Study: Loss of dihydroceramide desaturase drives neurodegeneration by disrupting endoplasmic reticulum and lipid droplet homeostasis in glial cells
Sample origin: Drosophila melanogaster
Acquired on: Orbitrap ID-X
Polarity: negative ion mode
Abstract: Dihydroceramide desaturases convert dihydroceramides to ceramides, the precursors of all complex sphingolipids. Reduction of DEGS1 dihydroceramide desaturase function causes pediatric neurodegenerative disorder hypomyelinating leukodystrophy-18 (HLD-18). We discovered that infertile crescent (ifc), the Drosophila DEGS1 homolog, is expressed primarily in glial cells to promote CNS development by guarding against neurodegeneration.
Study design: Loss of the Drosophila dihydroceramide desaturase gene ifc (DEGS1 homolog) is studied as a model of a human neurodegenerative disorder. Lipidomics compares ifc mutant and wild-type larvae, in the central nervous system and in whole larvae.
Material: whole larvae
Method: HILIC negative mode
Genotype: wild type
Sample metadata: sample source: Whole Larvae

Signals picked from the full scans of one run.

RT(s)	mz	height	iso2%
47	142.051	1.4e4	-
47	321.210	8.2e4	-
47	327.290	7.7e4	-
47	351.221	6.8e4	-
47	353.200	6.0e4	-
47	107.025	4.9e4	-
47	741.474	3.4e4	-
47	441.253	2.2e4	-
47	102.056	2.2e4	-
47	87.045	1.6e4	-
48	771.519	1.4e5	-
48	309.174	1.3e5	-
48	747.520	1.3e5	-
48	239.068	1.1e5	-
48	337.205	9.4e4	-
48	112.052	8.4e4	-
48	473.283	6.6e4	-
48	241.072	6.0e4	-
48	98.025	3.7e4	-
48	136.052	3.0e4	-
48	249.078	2.8e4	-
48	251.133	2.8e4	-
48	355.321	2.7e4	-
48	397.227	2.6e4	-
48	425.258	2.6e4	-
48	395.389	2.3e4	-
48	411.242	1.9e4	-
48	323.190	8.1e4	-
48	759.498	7.9e4	-
48	374.270	5.3e4	-
48	447.135	5.1e4	-
48	390.264	3.8e4	-
48	328.195	3.3e4	-
48	109.942	3.0e4	-
48	280.953	2.4e4	-
48	367.216	2.4e4	-
48	101.061	2.4e4	-
48	295.158	1.5e4	-
49	784.515	1.8e5	-
49	759.503	1.3e5	-
49	756.482	5.8e4	-
49	773.535	4.9e4	-
49	809.508	2.3e4	-
49	861.541	6.8e4	-
49	89.024	4.6e4	-
50	173.488	1.9e5	-
50	717.474	1.2e5	-
50	221.155	1.1e5	-
50	730.468	5.5e4	-
50	787.536	1.6e5	-
50	337.311	1.6e5	-
50	719.488	1.6e5	-
50	779.474	1.4e5	-
50	743.489	1.3e5	-
50	239.129	9.7e4	-
50	829.490	9.6e4	-
50	244.138	8.4e4	-
50	782.500	7.0e4	-
50	339.326	6.8e4	-
50	806.494	1.9e5	-
50	209.095	1.7e5	-
50	236.105	1.6e5	-
50	311.295	1.3e5	-
51	267.233	1.6e5	-
51	299.259	1.2e5	-
51	130.087	1.0e5	-
51	176.613	9.3e4	-
51	760.512	8.2e4	-
51	195.139	6.2e4	-
51	240.205	5.9e4	-
51	392.761	4.2e4	-
51	184.626	1.4e5	-
51	243.197	9.6e4	-
51	237.186	7.3e4	-
52	271.228	1.3e5	-
52	187.134	1.2e5	-
52	205.650	1.0e5	-
52	241.181	1.8e5	-
52	164.105	1.7e5	-
52	408.275	1.6e5	-
52	717.482	1.6e5	-
52	269.213	1.5e5	-
52	411.294	1.1e5	-
52	184.120	8.9e4	-
52	370.259	8.0e4	-
52	295.216	7.9e4	-
52	360.229	7.8e4	-
52	353.244	7.0e4	-
52	711.482	5.4e4	-
53	201.071	1.8e5	-
53	202.093	1.5e5	-
53	725.498	1.4e5	-
53	281.240	1.4e5	-
53	695.450	1.3e5	-
53	240.088	7.3e4	-
53	185.118	7.2e4	-
53	159.103	9.9e4	-
53	334.213	8.4e4	-
53	698.471	8.2e4	-
53	114.056	7.8e4	-
